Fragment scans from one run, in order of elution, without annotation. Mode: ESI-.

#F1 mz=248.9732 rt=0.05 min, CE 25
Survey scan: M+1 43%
strong (>30%): 248.9732
weak (<5%): 248.9197 248.9305 249.0157 249.0268

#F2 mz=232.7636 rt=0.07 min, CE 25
strong (>30%): 132.8668 134.8643 232.7636

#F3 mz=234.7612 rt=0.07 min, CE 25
strong (>30%): 134.8643 136.8617 234.7612
medium (5-30%): 132.8668

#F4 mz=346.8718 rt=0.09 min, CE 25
strong (>30%): 248.9731
medium (5-30%): 346.8717

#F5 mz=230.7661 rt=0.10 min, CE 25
strong (>30%): 132.8668
medium (5-30%): 230.7660

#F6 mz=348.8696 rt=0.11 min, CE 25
strong (>30%): 248.9732
medium (5-30%): 348.8699

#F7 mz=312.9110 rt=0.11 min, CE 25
strong (>30%): 114.9351 248.9732
medium (5-30%): 75.0068 312.9104

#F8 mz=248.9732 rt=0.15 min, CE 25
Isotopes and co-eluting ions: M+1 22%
strong (>30%): 248.9732
weak (<5%): 248.9194 248.9305 249.0159 249.0266

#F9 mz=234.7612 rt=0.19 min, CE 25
strong (>30%): 134.8643 136.8618 234.7612
medium (5-30%): 132.8667

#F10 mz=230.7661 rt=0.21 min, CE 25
strong (>30%): 132.8668
medium (5-30%): 230.7661

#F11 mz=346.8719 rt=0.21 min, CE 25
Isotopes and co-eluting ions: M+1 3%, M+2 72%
strong (>30%): 248.9731
medium (5-30%): 346.8719

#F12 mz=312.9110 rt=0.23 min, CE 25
strong (>30%): 114.9351 248.9733
medium (5-30%): 75.0067
weak (<5%): 312.9085

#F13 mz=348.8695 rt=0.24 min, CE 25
strong (>30%): 248.9732
medium (5-30%): 348.8703

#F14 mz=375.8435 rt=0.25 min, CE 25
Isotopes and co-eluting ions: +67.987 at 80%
strong (>30%): 144.0651 189.8647 217.8607 301.0332

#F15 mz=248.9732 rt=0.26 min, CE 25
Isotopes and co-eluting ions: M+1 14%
strong (>30%): 248.9732
weak (<5%): 248.9195 248.9305 249.0159 249.0267

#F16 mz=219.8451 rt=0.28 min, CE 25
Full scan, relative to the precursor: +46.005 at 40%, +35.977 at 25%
strong (>30%): 129.8661 160.8414 219.8451
medium (5-30%): 127.8690 161.8565

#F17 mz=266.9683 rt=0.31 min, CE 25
strong (>30%): 103.9188 117.8921 222.8163

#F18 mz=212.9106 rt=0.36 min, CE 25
strong (>30%): 118.9229 212.9104
medium (5-30%): 169.0859
weak (<5%): 169.1237 180.8584

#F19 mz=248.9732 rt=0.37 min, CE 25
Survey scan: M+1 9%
strong (>30%): 248.9732
weak (<5%): 248.9197 248.9307 249.0160 249.0264

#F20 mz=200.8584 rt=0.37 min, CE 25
strong (>30%): 200.8586
medium (5-30%): 99.9244

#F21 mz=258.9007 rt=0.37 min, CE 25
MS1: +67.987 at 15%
strong (>30%): 200.8584
medium (5-30%): 99.9244

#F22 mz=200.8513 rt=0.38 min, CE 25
strong (>30%): 99.9244

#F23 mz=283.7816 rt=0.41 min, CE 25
strong (>30%): 283.7814
medium (5-30%): 199.8505
weak (<5%): 75.9189 76.0481

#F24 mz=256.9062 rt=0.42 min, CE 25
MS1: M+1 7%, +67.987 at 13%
strong (>30%): 198.8639
medium (5-30%): 97.9299 99.9246 116.9270 213.8187
weak (<5%): 198.8332

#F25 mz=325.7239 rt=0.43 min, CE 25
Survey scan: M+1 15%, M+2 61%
strong (>30%): 199.8505
medium (5-30%): 197.8570

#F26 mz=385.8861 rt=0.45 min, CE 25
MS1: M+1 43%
strong (>30%): 199.8506 267.7860
medium (5-30%): 97.4815 267.7612
weak (<5%): 86.7490 90.8013 119.5640 184.4457

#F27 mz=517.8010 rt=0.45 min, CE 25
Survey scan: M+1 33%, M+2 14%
strong (>30%): 97.1042 188.2274 194.8107 199.8510 200.8590 233.0691 279.0935 377.1987 413.1616 422.3284

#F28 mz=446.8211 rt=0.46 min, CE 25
strong (>30%): 199.8512 200.8509
medium (5-30%): 205.0832 229.8040 281.3227 328.7220 344.2759

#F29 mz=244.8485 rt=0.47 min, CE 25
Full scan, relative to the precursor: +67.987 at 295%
strong (>30%): 99.9245 200.8588
medium (5-30%): 116.9197 186.8624 201.8502 202.8670 216.8470
weak (<5%): 130.9836 172.1079 199.8497

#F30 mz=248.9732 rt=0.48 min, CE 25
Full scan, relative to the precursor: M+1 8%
strong (>30%): 248.9732
weak (<5%): 248.9196 249.0158 249.0264

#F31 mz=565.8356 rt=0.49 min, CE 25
strong (>30%): 96.7919 97.4777 109.0340 188.6868 366.3364 538.5815

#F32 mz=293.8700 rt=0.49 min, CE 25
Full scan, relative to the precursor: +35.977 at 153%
strong (>30%): 97.4792 200.8587
medium (5-30%): 99.9240 112.3191 114.7673 128.5421

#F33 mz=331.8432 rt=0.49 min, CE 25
strong (>30%): 227.7952 245.8057
medium (5-30%): 80.0023 99.9243 201.8495 253.7527

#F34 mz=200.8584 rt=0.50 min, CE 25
strong (>30%): 200.8587
medium (5-30%): 99.9244

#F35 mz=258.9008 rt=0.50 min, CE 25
strong (>30%): 200.8584
medium (5-30%): 99.9244

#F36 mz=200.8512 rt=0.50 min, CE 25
strong (>30%): 99.9244

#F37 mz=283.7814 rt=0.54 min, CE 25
strong (>30%): 283.7816
medium (5-30%): 199.8509
weak (<5%): 101.0819 141.0486

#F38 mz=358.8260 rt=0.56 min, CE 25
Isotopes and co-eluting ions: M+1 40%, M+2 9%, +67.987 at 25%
strong (>30%): 199.8506

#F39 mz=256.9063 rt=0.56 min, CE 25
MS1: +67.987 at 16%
strong (>30%): 198.8639
medium (5-30%): 97.9298 99.9245 116.9272 213.8192
weak (<5%): 198.8324

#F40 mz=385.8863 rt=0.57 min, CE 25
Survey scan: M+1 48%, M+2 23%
strong (>30%): 199.8506 267.7859
medium (5-30%): 299.7779
weak (<5%): 377.0399

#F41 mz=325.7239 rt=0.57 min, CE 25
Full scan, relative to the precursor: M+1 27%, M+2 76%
strong (>30%): 199.8506
medium (5-30%): 197.8565

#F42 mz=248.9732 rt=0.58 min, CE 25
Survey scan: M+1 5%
strong (>30%): 248.9731
weak (<5%): 248.9197 248.9305 249.0158 249.0266

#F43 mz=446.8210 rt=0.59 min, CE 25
strong (>30%): 199.8510 200.8507
medium (5-30%): 160.1460 328.7187 375.3633 382.8036

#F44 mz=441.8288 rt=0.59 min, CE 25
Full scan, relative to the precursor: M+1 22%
strong (>30%): 197.8560 199.8504
medium (5-30%): 238.1902 323.7277 336.7279 407.2590

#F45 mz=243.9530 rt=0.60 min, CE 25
strong (>30%): 115.9194 158.9748 199.8506 200.8505 215.8456
medium (5-30%): 99.9240 100.9318 185.8634 217.9003 225.7980

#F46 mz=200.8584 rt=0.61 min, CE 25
strong (>30%): 200.8587
medium (5-30%): 99.9244

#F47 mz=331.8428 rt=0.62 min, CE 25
strong (>30%): 227.7955
medium (5-30%): 96.9044 99.9239 191.8070 245.8061

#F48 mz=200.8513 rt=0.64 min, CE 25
strong (>30%): 99.9245

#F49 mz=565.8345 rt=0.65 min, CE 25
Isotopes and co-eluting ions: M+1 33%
strong (>30%): 75.8467 88.2022 88.6768 282.6120 304.8446 385.7062 433.3488

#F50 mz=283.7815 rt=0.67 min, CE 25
strong (>30%): 283.7816
medium (5-30%): 199.8505
weak (<5%): 108.9349 233.0401

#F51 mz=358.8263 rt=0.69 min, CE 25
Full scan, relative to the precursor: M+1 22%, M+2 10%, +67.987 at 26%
strong (>30%): 199.8506

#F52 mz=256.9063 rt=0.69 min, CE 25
strong (>30%): 198.8639
medium (5-30%): 97.9300 99.9245 116.9271 198.8329 213.8187

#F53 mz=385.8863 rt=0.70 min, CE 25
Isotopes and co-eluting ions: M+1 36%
strong (>30%): 199.8506 267.7868
medium (5-30%): 299.7776
weak (<5%): 136.9816 225.1844 243.2616

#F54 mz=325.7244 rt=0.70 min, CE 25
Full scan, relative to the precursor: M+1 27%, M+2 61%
strong (>30%): 199.8506
medium (5-30%): 197.8565 325.7225

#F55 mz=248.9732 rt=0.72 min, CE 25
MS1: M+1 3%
strong (>30%): 248.9732
weak (<5%): 248.9194 248.9306 249.0159 249.0266

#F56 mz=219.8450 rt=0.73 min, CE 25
strong (>30%): 219.8452
medium (5-30%): 160.8413
weak (<5%): 129.8664 201.8347

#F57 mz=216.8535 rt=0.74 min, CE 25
strong (>30%): 101.0707 128.0342 173.0924 199.0719 199.8505 216.8534
medium (5-30%): 88.0379 116.9273 127.0501 155.0817

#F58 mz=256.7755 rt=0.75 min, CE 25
strong (>30%): 128.0341 220.8449 239.0670 256.7766
medium (5-30%): 126.9037 198.8638 213.0879 238.9396
weak (<5%): 194.9497 195.0769

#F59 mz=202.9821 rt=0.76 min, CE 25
strong (>30%): 145.0609 165.8358 166.8324 173.0560 173.0922
medium (5-30%): 87.0549 123.0439 129.0657 167.8328 185.0573

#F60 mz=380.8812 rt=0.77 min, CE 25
strong (>30%): 112.9844 134.8938 306.9917
medium (5-30%): 94.9239 271.0125 308.9891

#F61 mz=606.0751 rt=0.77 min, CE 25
strong (>30%): 78.0066 136.1110 256.7340 281.7341 290.3022 302.7654 423.9274 606.0742

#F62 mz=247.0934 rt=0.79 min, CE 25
strong (>30%): 135.0300 187.0410
medium (5-30%): 99.9241 115.0193 157.0305 173.0564 173.0811 187.1081 199.1085 217.0521

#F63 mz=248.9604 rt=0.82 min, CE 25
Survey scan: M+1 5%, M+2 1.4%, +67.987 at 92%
strong (>30%): 112.9844

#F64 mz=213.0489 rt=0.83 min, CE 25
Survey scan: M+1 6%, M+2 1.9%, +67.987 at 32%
strong (>30%): 145.0609
medium (5-30%): 127.0502

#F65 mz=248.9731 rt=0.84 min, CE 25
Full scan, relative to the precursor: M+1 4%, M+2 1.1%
strong (>30%): 248.9732
medium (5-30%): 112.9844

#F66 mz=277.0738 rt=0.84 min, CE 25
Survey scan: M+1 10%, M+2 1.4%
strong (>30%): 187.0413 277.0738
medium (5-30%): 89.0230 115.0195 146.0814 157.0305 217.0522 217.1195
weak (<5%): 130.0318 209.0787

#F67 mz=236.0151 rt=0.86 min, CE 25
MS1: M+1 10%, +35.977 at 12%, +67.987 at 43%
strong (>30%): 168.0270
medium (5-30%): 236.0151
weak (<5%): 103.9191

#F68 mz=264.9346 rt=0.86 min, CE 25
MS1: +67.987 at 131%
strong (>30%): 112.9844
medium (5-30%): 114.0231

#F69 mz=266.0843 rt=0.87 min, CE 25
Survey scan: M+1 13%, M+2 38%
strong (>30%): 115.0196 266.0840
medium (5-30%): 116.9270
weak (<5%): 112.9839 115.9191

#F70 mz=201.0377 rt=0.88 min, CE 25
strong (>30%): 89.0230
medium (5-30%): 99.9245 139.1118 183.1019 201.0376
weak (<5%): 100.9241

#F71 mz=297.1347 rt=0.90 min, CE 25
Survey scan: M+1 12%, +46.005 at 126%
strong (>30%): 101.0228 163.0606 297.1368
medium (5-30%): 88.0972 128.9581 221.9808 262.2321

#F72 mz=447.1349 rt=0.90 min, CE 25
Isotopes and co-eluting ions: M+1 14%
strong (>30%): 447.1347
medium (5-30%): 109.0242 158.9749 322.2429 337.4088 388.1793
weak (<5%): 109.0167 165.2023

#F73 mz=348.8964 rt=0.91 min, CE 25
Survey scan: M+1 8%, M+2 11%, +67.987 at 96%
strong (>30%): 97.4772 112.9845
medium (5-30%): 97.2834 135.6720 137.1880 170.5510

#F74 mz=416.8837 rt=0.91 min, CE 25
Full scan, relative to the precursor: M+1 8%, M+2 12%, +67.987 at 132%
strong (>30%): 112.9844
medium (5-30%): 77.1517 100.5516 125.1182

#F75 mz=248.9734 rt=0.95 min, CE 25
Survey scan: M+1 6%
strong (>30%): 248.9732
weak (<5%): 112.9843

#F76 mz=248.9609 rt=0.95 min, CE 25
strong (>30%): 112.9844

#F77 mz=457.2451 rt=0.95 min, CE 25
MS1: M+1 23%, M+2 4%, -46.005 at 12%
strong (>30%): 135.0652 221.1543
medium (5-30%): 181.0712 209.0988 224.7417 253.8779 304.8997 357.0885

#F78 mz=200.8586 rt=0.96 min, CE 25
strong (>30%): 200.8588
medium (5-30%): 89.0229 99.9245
weak (<5%): 75.0068 115.9195 116.9273 139.1120 157.0864 157.1224 183.1018

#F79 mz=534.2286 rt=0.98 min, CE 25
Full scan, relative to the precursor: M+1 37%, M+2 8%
strong (>30%): 100.9326 115.9195 158.9746
medium (5-30%): 89.1023 291.1252 356.7655

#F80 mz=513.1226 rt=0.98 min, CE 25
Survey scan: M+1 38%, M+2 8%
strong (>30%): 115.9195
medium (5-30%): 100.9323 116.9273 513.1224

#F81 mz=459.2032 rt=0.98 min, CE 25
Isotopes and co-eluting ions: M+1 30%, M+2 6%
strong (>30%): 89.8699 102.9555 112.9839 206.8981 220.2123 238.9299 299.6749 333.8030

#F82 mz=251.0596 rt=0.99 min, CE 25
strong (>30%): 251.0596
weak (<5%): 92.0503 112.9844 136.8938 183.1633

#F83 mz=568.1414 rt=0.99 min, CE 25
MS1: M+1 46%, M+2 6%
strong (>30%): 99.9244 498.1351
weak (<5%): 422.7852

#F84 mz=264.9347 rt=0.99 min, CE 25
strong (>30%): 96.9588
medium (5-30%): 112.9844

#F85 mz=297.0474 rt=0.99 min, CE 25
strong (>30%): 297.0472
medium (5-30%): 149.0086 281.0164
weak (<5%): 90.0697 92.9264 173.9248 193.8720 264.9851 291.1255

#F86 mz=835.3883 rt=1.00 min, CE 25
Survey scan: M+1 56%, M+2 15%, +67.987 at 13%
strong (>30%): 835.3879
medium (5-30%): 439.1931
weak (<5%): 85.0275 97.0279 133.0648 189.0923 241.2280 346.9739 567.2346 603.7636

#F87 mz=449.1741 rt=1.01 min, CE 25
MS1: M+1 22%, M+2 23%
strong (>30%): 89.9739 112.0542 112.9843 125.9975 145.0612 146.0821 179.8214

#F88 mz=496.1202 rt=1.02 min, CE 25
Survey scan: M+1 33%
strong (>30%): 496.1200
medium (5-30%): 99.9241 115.9193 116.9277
weak (<5%): 130.8893 254.2898 254.7336 346.8790 389.2709

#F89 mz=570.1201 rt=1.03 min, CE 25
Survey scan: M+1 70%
strong (>30%): 99.9243 242.2995 272.0787 357.9067

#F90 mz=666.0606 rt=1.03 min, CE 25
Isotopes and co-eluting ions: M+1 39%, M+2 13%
strong (>30%): 666.0602
weak (<5%): 201.0255 224.0598 549.6525 659.3005

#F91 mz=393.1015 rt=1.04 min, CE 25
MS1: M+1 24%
strong (>30%): 171.9463 393.1014
medium (5-30%): 99.9246 116.9272 320.0722 375.0907
weak (<5%): 85.1054 115.9196 172.9534 336.0300

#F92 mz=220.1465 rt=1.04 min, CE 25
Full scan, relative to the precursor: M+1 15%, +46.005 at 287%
strong (>30%): 220.1467
weak (<5%): 195.2134 197.8560

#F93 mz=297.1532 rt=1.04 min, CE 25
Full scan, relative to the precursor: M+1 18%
strong (>30%): 297.1529
weak (<5%): 213.8275 281.7466

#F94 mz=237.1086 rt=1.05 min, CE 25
strong (>30%): 237.1089
medium (5-30%): 97.9298 99.9241 193.1202

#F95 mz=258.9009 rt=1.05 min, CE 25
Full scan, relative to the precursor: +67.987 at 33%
strong (>30%): 200.8585
medium (5-30%): 99.9245

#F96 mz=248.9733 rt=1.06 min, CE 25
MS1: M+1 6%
strong (>30%): 248.9732
weak (<5%): 112.9844

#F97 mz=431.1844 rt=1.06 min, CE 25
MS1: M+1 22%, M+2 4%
strong (>30%): 127.8348 133.9185 158.9749 282.9957 348.0802 355.1682 369.2230 385.1794 408.9790 431.1856

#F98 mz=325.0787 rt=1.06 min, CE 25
strong (>30%): 325.0787
medium (5-30%): 309.0488
weak (<5%): 90.0096 148.0919 177.0410 198.1608 260.1300 266.2403 267.0327 293.0168

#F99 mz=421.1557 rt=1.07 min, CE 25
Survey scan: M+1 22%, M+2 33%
strong (>30%): 80.9632 95.0061 189.9846

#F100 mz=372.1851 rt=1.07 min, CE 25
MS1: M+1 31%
strong (>30%): 115.9196
medium (5-30%): 100.9319 116.9270 149.0085 150.0083 163.1241 223.0278 224.0288 319.1502 372.1849

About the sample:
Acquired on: Thermo Q Exactive Orbitrap
Study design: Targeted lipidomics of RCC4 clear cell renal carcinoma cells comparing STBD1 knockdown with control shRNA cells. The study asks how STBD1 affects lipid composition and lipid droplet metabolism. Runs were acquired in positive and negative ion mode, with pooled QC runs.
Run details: method: negative ion mode; run type: pooled QC; material: Renal cancer cells (RCC4); chromatography: Reversed phase; ACQUITY UPLC CSH C18 (150 x 2.1mm,1.7um); sample source: Renal cancer cells (RCC4) Factor Value[Ion
Dataset: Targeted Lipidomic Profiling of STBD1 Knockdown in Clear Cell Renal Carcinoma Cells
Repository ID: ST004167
